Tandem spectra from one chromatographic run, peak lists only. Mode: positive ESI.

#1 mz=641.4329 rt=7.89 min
- Mz 157.065 Int 3.3
- Mz 157.097 Int 3.8
- Mz 175.130 Int 3.9
- Mz 191.175 Int 4.6
- Mz 215.074 Int 2.9
- Mz 260.126 Int 3.4
- Mz 354.274 Int 3.4
- Mz 363.270 Int 4.7
- Mz 389.248 Int 9.1
- Mz 447.302 Int 8.5
- Mz 452.276 Int 4.0
- Mz 487.338 Int 3.7
- Mz 586.409 Int 3.0
- Mz 597.414 Int 3.4
- Mz 622.890 Int 3.0
- Mz 638.592 Int 3.4
- Mz 639.415 Int 3.7
- Mz 641.433 Int 100.0

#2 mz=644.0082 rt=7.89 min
- Mz 107.085 Int 3.2
- Mz 123.113 Int 2.9
- Mz 169.108 Int 2.6
- Mz 172.013 Int 3.9
- Mz 173.150 Int 3.1
- Mz 303.194 Int 2.5
- Mz 313.088 Int 2.6
- Mz 318.293 Int 3.4
- Mz 362.161 Int 3.4
- Mz 369.687 Int 3.2
- Mz 432.280 Int 2.7
- Mz 523.362 Int 4.4
- Mz 640.906 Int 3.3
- Mz 641.105 Int 2.7
- Mz 641.435 Int 100.0
- Mz 641.943 Int 53.3
- Mz 642.065 Int 3.8
- Mz 642.442 Int 29.2

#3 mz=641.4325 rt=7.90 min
- Mz 117.092 Int 6.8
- Mz 127.077 Int 3.9
- Mz 175.129 Int 6.9
- Mz 222.098 Int 3.6
- Mz 222.114 Int 4.3
- Mz 258.107 Int 6.6
- Mz 280.125 Int 4.4
- Mz 447.289 Int 4.5
- Mz 561.249 Int 4.7
- Mz 563.364 Int 6.7
- Mz 579.266 Int 4.4
- Mz 596.286 Int 3.8
- Mz 607.252 Int 4.6
- Mz 621.429 Int 3.8
- Mz 634.485 Int 3.9
- Mz 639.285 Int 10.0
- Mz 639.367 Int 4.1
- Mz 641.432 Int 100.0

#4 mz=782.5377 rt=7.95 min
- Mz 151.067 Int 7.8
- Mz 184.073 Int 100.0
- Mz 201.038 Int 22.5
- Mz 202.045 Int 7.6
- Mz 203.048 Int 30.4
- Mz 221.076 Int 7.0
- Mz 256.961 Int 8.5
- Mz 312.152 Int 7.1
- Mz 320.260 Int 17.4
- Mz 321.268 Int 10.4
- Mz 390.303 Int 18.5
- Mz 404.314 Int 19.8
- Mz 554.336 Int 12.5
- Mz 582.361 Int 11.2
- Mz 583.370 Int 8.8
- Mz 586.471 Int 7.4
- Mz 764.535 Int 7.6
- Mz 782.542 Int 30.8

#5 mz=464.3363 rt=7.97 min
- Mz 95.072 Int 15.1
- Mz 107.087 Int 15.8
- Mz 135.114 Int 14.0
- Mz 149.099 Int 45.5
- Mz 163.112 Int 18.1
- Mz 190.123 Int 54.8
- Mz 191.109 Int 57.3
- Mz 192.114 Int 27.1
- Mz 208.135 Int 15.6
- Mz 209.118 Int 20.3
- Mz 219.110 Int 16.5
- Mz 232.143 Int 19.8
- Mz 250.141 Int 100.0
- Mz 251.146 Int 40.3
- Mz 278.137 Int 37.4
- Mz 296.153 Int 31.4
- Mz 352.212 Int 30.2
- Mz 464.339 Int 19.5

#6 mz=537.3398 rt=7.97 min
- Mz 121.092 Int 8.2
- Mz 149.095 Int 9.5
- Mz 191.111 Int 10.8
- Mz 193.046 Int 8.0
- Mz 211.058 Int 12.2
- Mz 213.073 Int 11.8
- Mz 236.126 Int 26.4
- Mz 237.119 Int 15.0
- Mz 254.136 Int 34.9
- Mz 255.119 Int 7.7
- Mz 255.143 Int 8.9
- Mz 314.058 Int 8.7
- Mz 320.261 Int 8.2
- Mz 425.223 Int 23.5
- Mz 495.374 Int 7.9
- Mz 535.252 Int 13.7
- Mz 535.319 Int 24.9
- Mz 537.338 Int 100.0

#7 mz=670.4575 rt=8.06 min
- Mz 151.067 Int 3.4
- Mz 157.100 Int 3.5
- Mz 170.121 Int 4.6
- Mz 176.137 Int 3.9
- Mz 185.112 Int 4.0
- Mz 197.114 Int 4.4
- Mz 291.128 Int 3.7
- Mz 345.129 Int 3.5
- Mz 389.251 Int 9.3
- Mz 414.244 Int 3.3
- Mz 469.280 Int 3.6
- Mz 505.342 Int 4.1
- Mz 529.035 Int 3.6
- Mz 576.502 Int 3.3
- Mz 620.425 Int 4.0
- Mz 622.023 Int 5.2
- Mz 644.612 Int 3.8
- Mz 670.455 Int 100.0

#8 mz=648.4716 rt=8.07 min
- Mz 108.088 Int 27.1
- Mz 115.077 Int 76.2
- Mz 117.097 Int 43.6
- Mz 128.084 Int 35.5
- Mz 145.105 Int 26.8
- Mz 157.122 Int 65.9
- Mz 166.125 Int 26.8
- Mz 177.044 Int 26.8
- Mz 216.176 Int 25.8
- Mz 321.243 Int 27.4
- Mz 346.109 Int 26.0
- Mz 538.286 Int 31.7
- Mz 568.418 Int 37.4
- Mz 568.443 Int 35.8
- Mz 590.401 Int 100.0
- Mz 591.411 Int 61.2
- Mz 645.442 Int 27.9
- Mz 646.425 Int 65.6

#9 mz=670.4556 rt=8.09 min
- Mz 119.095 Int 3.7
- Mz 175.135 Int 5.4
- Mz 234.147 Int 4.3
- Mz 255.155 Int 3.8
- Mz 291.208 Int 4.0
- Mz 309.210 Int 4.9
- Mz 325.796 Int 3.9
- Mz 387.233 Int 4.3
- Mz 401.293 Int 4.6
- Mz 447.289 Int 4.5
- Mz 512.424 Int 4.1
- Mz 568.417 Int 5.7
- Mz 619.399 Int 3.9
- Mz 622.042 Int 12.1
- Mz 623.037 Int 7.6
- Mz 624.045 Int 6.0
- Mz 626.587 Int 3.7
- Mz 670.450 Int 100.0

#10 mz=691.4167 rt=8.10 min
- Mz 220.173 Int 2.7
- Mz 224.105 Int 2.8
- Mz 231.098 Int 3.2
- Mz 235.059 Int 2.9
- Mz 278.259 Int 3.5
- Mz 281.120 Int 3.8
- Mz 297.122 Int 3.1
- Mz 307.258 Int 3.4
- Mz 317.223 Int 2.6
- Mz 448.196 Int 5.6
- Mz 449.266 Int 2.9
- Mz 485.164 Int 2.8
- Mz 518.339 Int 2.4
- Mz 581.295 Int 3.0
- Mz 635.380 Int 2.6
- Mz 660.202 Int 3.0
- Mz 689.060 Int 2.5
- Mz 691.421 Int 100.0

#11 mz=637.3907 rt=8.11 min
- Mz 161.097 Int 14.5
- Mz 181.050 Int 13.3
- Mz 206.085 Int 16.8
- Mz 209.042 Int 12.4
- Mz 209.085 Int 34.4
- Mz 211.099 Int 100.0
- Mz 251.098 Int 19.8
- Mz 253.113 Int 26.6
- Mz 262.172 Int 18.9
- Mz 293.163 Int 17.4
- Mz 325.167 Int 19.6
- Mz 363.236 Int 12.9
- Mz 364.364 Int 15.9
- Mz 578.343 Int 15.0
- Mz 603.214 Int 15.1
- Mz 635.368 Int 56.6
- Mz 635.416 Int 18.9
- Mz 637.384 Int 29.2

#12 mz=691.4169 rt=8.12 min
- Mz 149.129 Int 7.5
- Mz 212.123 Int 7.6
- Mz 236.131 Int 6.5
- Mz 263.023 Int 6.5
- Mz 279.125 Int 6.9
- Mz 305.207 Int 6.8
- Mz 315.204 Int 6.5
- Mz 334.110 Int 6.2
- Mz 354.159 Int 7.6
- Mz 396.366 Int 9.2
- Mz 415.105 Int 7.5
- Mz 549.477 Int 9.3
- Mz 581.301 Int 7.7
- Mz 607.425 Int 7.8
- Mz 683.418 Int 6.6
- Mz 688.600 Int 6.6
- Mz 689.437 Int 12.3
- Mz 691.419 Int 100.0

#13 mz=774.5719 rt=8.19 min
- Mz 96.059 Int 28.2
- Mz 108.083 Int 27.0
- Mz 119.090 Int 29.3
- Mz 121.104 Int 34.4
- Mz 138.093 Int 93.3
- Mz 166.121 Int 45.7
- Mz 184.072 Int 100.0
- Mz 257.228 Int 31.5
- Mz 274.232 Int 31.5
- Mz 275.232 Int 27.4
- Mz 286.276 Int 48.8
- Mz 290.246 Int 43.7
- Mz 292.265 Int 42.5
- Mz 309.263 Int 30.9
- Mz 450.359 Int 34.8
- Mz 576.498 Int 34.8
- Mz 577.494 Int 27.2
- Mz 607.287 Int 55.9

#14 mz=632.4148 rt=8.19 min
- Mz 211.094 Int 9.5
- Mz 216.147 Int 9.3
- Mz 244.130 Int 8.2
- Mz 266.142 Int 13.6
- Mz 290.138 Int 11.6
- Mz 293.173 Int 39.8
- Mz 294.175 Int 10.2
- Mz 308.156 Int 11.1
- Mz 309.153 Int 9.1
- Mz 460.272 Int 13.5
- Mz 516.337 Int 11.9
- Mz 520.282 Int 15.9
- Mz 570.374 Int 7.7
- Mz 572.393 Int 37.8
- Mz 576.378 Int 8.2
- Mz 629.389 Int 9.5
- Mz 630.403 Int 15.6
- Mz 632.411 Int 100.0

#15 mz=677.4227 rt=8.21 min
- Mz 136.048 Int 4.8
- Mz 191.108 Int 5.6
- Mz 220.186 Int 4.9
- Mz 247.145 Int 7.5
- Mz 248.170 Int 5.9
- Mz 266.152 Int 5.2
- Mz 275.124 Int 7.9
- Mz 276.125 Int 7.6
- Mz 293.132 Int 14.2
- Mz 337.100 Int 5.7
- Mz 406.175 Int 4.9
- Mz 445.248 Int 5.5
- Mz 505.265 Int 9.4
- Mz 557.379 Int 6.6
- Mz 558.405 Int 4.9
- Mz 617.396 Int 29.9
- Mz 618.408 Int 17.0
- Mz 677.428 Int 100.0

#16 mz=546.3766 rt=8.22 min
- Mz 131.033 Int 5.5
- Mz 142.002 Int 5.9
- Mz 155.066 Int 6.1
- Mz 165.055 Int 19.6
- Mz 165.089 Int 4.8
- Mz 183.065 Int 17.5
- Mz 197.161 Int 5.2
- Mz 201.075 Int 7.4
- Mz 305.286 Int 5.0
- Mz 432.234 Int 5.7
- Mz 433.242 Int 6.3
- Mz 434.251 Int 18.4
- Mz 470.404 Int 5.1
- Mz 489.312 Int 8.7
- Mz 544.349 Int 9.8
- Mz 544.389 Int 7.6
- Mz 544.430 Int 18.2
- Mz 546.375 Int 100.0

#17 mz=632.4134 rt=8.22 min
- Mz 101.065 Int 7.1
- Mz 133.100 Int 7.1
- Mz 169.104 Int 9.3
- Mz 244.130 Int 8.6
- Mz 248.123 Int 7.0
- Mz 288.205 Int 7.1
- Mz 300.159 Int 7.6
- Mz 309.148 Int 8.2
- Mz 326.168 Int 9.6
- Mz 343.002 Int 8.0
- Mz 345.194 Int 8.7
- Mz 355.237 Int 7.2
- Mz 361.218 Int 8.4
- Mz 572.392 Int 22.3
- Mz 573.393 Int 16.1
- Mz 629.281 Int 15.9
- Mz 630.278 Int 15.4
- Mz 632.411 Int 100.0

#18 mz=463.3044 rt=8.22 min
- Mz 113.052 Int 15.7
- Mz 121.027 Int 11.5
- Mz 141.042 Int 10.5
- Mz 141.060 Int 10.0
- Mz 159.064 Int 22.9
- Mz 175.115 Int 17.7
- Mz 197.071 Int 14.2
- Mz 219.134 Int 9.2
- Mz 222.149 Int 15.0
- Mz 223.068 Int 11.5
- Mz 239.054 Int 14.4
- Mz 285.111 Int 9.5
- Mz 294.181 Int 14.9
- Mz 352.166 Int 9.9
- Mz 353.192 Int 39.2
- Mz 366.216 Int 12.0
- Mz 427.352 Int 11.5
- Mz 463.302 Int 100.0

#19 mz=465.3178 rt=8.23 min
- Mz 139.042 Int 14.8
- Mz 141.053 Int 18.4
- Mz 145.101 Int 7.4
- Mz 147.046 Int 14.1
- Mz 263.152 Int 8.8
- Mz 273.082 Int 5.7
- Mz 293.181 Int 11.8
- Mz 312.097 Int 5.8
- Mz 329.289 Int 10.2
- Mz 353.191 Int 14.9
- Mz 355.188 Int 4.7
- Mz 395.255 Int 7.0
- Mz 405.292 Int 6.7
- Mz 408.357 Int 6.8
- Mz 461.344 Int 6.9
- Mz 463.300 Int 9.8
- Mz 463.364 Int 4.7
- Mz 465.315 Int 100.0

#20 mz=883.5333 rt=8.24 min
- Mz 139.073 Int 4.7
- Mz 184.070 Int 6.9
- Mz 219.103 Int 4.8
- Mz 262.166 Int 4.5
- Mz 283.016 Int 6.4
- Mz 364.160 Int 4.5
- Mz 416.185 Int 9.7
- Mz 441.364 Int 7.2
- Mz 442.160 Int 5.5
- Mz 451.319 Int 5.9
- Mz 499.127 Int 5.5
- Mz 505.762 Int 5.1
- Mz 522.274 Int 5.3
- Mz 528.296 Int 4.5
- Mz 534.075 Int 4.6
- Mz 605.344 Int 7.1
- Mz 715.500 Int 4.5
- Mz 883.530 Int 100.0

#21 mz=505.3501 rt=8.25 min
- Mz 135.116 Int 12.9
- Mz 194.131 Int 11.1
- Mz 195.103 Int 11.8
- Mz 203.142 Int 9.9
- Mz 211.014 Int 10.1
- Mz 226.120 Int 11.5
- Mz 227.055 Int 14.2
- Mz 267.303 Int 15.1
- Mz 283.267 Int 10.7
- Mz 372.810 Int 13.3
- Mz 391.210 Int 22.2
- Mz 393.223 Int 80.9
- Mz 397.167 Int 12.0
- Mz 465.330 Int 20.6
- Mz 489.319 Int 11.1
- Mz 503.282 Int 11.2
- Mz 503.336 Int 100.0
- Mz 505.353 Int 65.4

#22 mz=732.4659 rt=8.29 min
- Mz 97.125 Int 4.0
- Mz 184.072 Int 16.7
- Mz 260.167 Int 6.7
- Mz 288.157 Int 7.4
- Mz 306.170 Int 27.9
- Mz 324.174 Int 4.3
- Mz 331.159 Int 4.5
- Mz 366.192 Int 4.2
- Mz 418.272 Int 3.9
- Mz 500.302 Int 5.8
- Mz 560.315 Int 5.3
- Mz 590.542 Int 4.0
- Mz 620.338 Int 9.3
- Mz 671.461 Int 4.0
- Mz 671.505 Int 4.4
- Mz 672.442 Int 16.7
- Mz 673.434 Int 4.7
- Mz 732.467 Int 100.0

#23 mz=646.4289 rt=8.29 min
- Mz 207.133 Int 2.8
- Mz 234.149 Int 10.4
- Mz 235.152 Int 3.2
- Mz 262.149 Int 3.1
- Mz 280.152 Int 9.9
- Mz 293.170 Int 3.0
- Mz 302.135 Int 3.4
- Mz 336.178 Int 2.9
- Mz 362.162 Int 9.4
- Mz 474.287 Int 10.8
- Mz 475.294 Int 6.2
- Mz 534.298 Int 9.6
- Mz 535.315 Int 2.9
- Mz 586.406 Int 17.9
- Mz 587.413 Int 6.5
- Mz 642.358 Int 2.7
- Mz 644.408 Int 6.4
- Mz 646.428 Int 100.0

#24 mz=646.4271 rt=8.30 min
- Mz 121.103 Int 4.8
- Mz 207.145 Int 3.9
- Mz 216.095 Int 4.9
- Mz 216.137 Int 3.2
- Mz 234.148 Int 30.8
- Mz 235.170 Int 3.5
- Mz 262.141 Int 11.2
- Mz 280.154 Int 20.0
- Mz 281.157 Int 3.8
- Mz 302.132 Int 4.4
- Mz 362.159 Int 5.8
- Mz 391.206 Int 4.4
- Mz 474.285 Int 17.9
- Mz 534.304 Int 19.3
- Mz 535.305 Int 6.0
- Mz 586.413 Int 19.7
- Mz 588.403 Int 3.0
- Mz 646.430 Int 100.0

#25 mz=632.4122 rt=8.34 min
- Mz 161.135 Int 16.7
- Mz 202.118 Int 16.3
- Mz 205.121 Int 39.3
- Mz 248.126 Int 84.7
- Mz 266.140 Int 62.5
- Mz 293.170 Int 50.3
- Mz 294.174 Int 18.3
- Mz 305.172 Int 34.3
- Mz 351.263 Int 17.8
- Mz 358.065 Int 18.7
- Mz 439.254 Int 21.4
- Mz 461.252 Int 17.8
- Mz 477.313 Int 19.1
- Mz 491.355 Int 15.8
- Mz 520.288 Int 24.6
- Mz 551.370 Int 17.2
- Mz 630.392 Int 20.6
- Mz 632.414 Int 100.0

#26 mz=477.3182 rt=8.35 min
- Mz 133.100 Int 5.7
- Mz 153.052 Int 22.5
- Mz 196.055 Int 8.6
- Mz 218.126 Int 8.0
- Mz 231.173 Int 5.6
- Mz 243.185 Int 7.0
- Mz 253.060 Int 11.4
- Mz 283.205 Int 5.7
- Mz 311.295 Int 8.3
- Mz 313.123 Int 10.8
- Mz 322.249 Int 6.9
- Mz 323.196 Int 8.4
- Mz 365.195 Int 42.7
- Mz 366.137 Int 8.8
- Mz 405.096 Int 5.8
- Mz 427.348 Int 5.7
- Mz 433.371 Int 6.3
- Mz 477.315 Int 100.0

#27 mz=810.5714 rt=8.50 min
- Mz 184.074 Int 1.9
- Mz 384.168 Int 14.6
- Mz 413.274 Int 1.8
- Mz 486.352 Int 2.2
- Mz 614.509 Int 2.3
- Mz 622.398 Int 4.7
- Mz 626.394 Int 4.2
- Mz 640.404 Int 6.6
- Mz 666.311 Int 1.9
- Mz 666.419 Int 100.0
- Mz 666.531 Int 1.9
- Mz 667.427 Int 34.5
- Mz 668.425 Int 9.7
- Mz 778.576 Int 3.4
- Mz 779.542 Int 2.3
- Mz 792.560 Int 9.3
- Mz 793.562 Int 6.0
- Mz 810.570 Int 24.1

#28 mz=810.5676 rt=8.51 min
- Mz 348.282 Int 6.2
- Mz 384.164 Int 3.7
- Mz 402.204 Int 2.3
- Mz 418.337 Int 2.9
- Mz 533.377 Int 1.9
- Mz 600.378 Int 2.1
- Mz 626.381 Int 2.4
- Mz 640.399 Int 3.9
- Mz 641.407 Int 3.2
- Mz 666.423 Int 100.0
- Mz 667.419 Int 34.2
- Mz 668.429 Int 7.8
- Mz 669.437 Int 2.1
- Mz 778.546 Int 2.1
- Mz 779.548 Int 5.2
- Mz 792.559 Int 11.6
- Mz 793.571 Int 4.6
- Mz 810.569 Int 15.0

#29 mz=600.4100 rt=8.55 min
- Mz 96.083 Int 9.8
- Mz 97.106 Int 11.6
- Mz 110.099 Int 9.3
- Mz 138.091 Int 100.0
- Mz 139.100 Int 8.8
- Mz 156.105 Int 30.0
- Mz 177.091 Int 19.8
- Mz 249.152 Int 8.7
- Mz 300.290 Int 15.7
- Mz 301.292 Int 14.4
- Mz 337.254 Int 13.4
- Mz 402.339 Int 17.0
- Mz 420.338 Int 15.9
- Mz 438.353 Int 30.9
- Mz 439.358 Int 20.4
- Mz 468.391 Int 17.2
- Mz 552.450 Int 8.8
- Mz 598.449 Int 8.8

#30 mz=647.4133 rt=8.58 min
- Mz 159.121 Int 18.0
- Mz 223.103 Int 17.3
- Mz 235.133 Int 57.9
- Mz 263.128 Int 46.2
- Mz 281.133 Int 34.4
- Mz 297.067 Int 19.0
- Mz 306.136 Int 18.3
- Mz 389.269 Int 17.5
- Mz 408.203 Int 18.0
- Mz 475.259 Int 28.1
- Mz 494.339 Int 25.0
- Mz 535.280 Int 18.8
- Mz 538.332 Int 29.4
- Mz 587.380 Int 19.3
- Mz 588.388 Int 34.1
- Mz 645.416 Int 23.6
- Mz 645.487 Int 82.9
- Mz 647.412 Int 100.0

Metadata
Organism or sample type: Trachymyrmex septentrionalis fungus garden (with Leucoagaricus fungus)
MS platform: maXis
Sample: method: UPLC C18 reversed phase, maXis Q-TOF, ESI positive; latitude and longitude as deposited: 30.34 N, 84.25 W; material: fungus garden; health: healthy; extract: dichloromethane-methanol 2:1; setting: Florida (colony collection site)
Study: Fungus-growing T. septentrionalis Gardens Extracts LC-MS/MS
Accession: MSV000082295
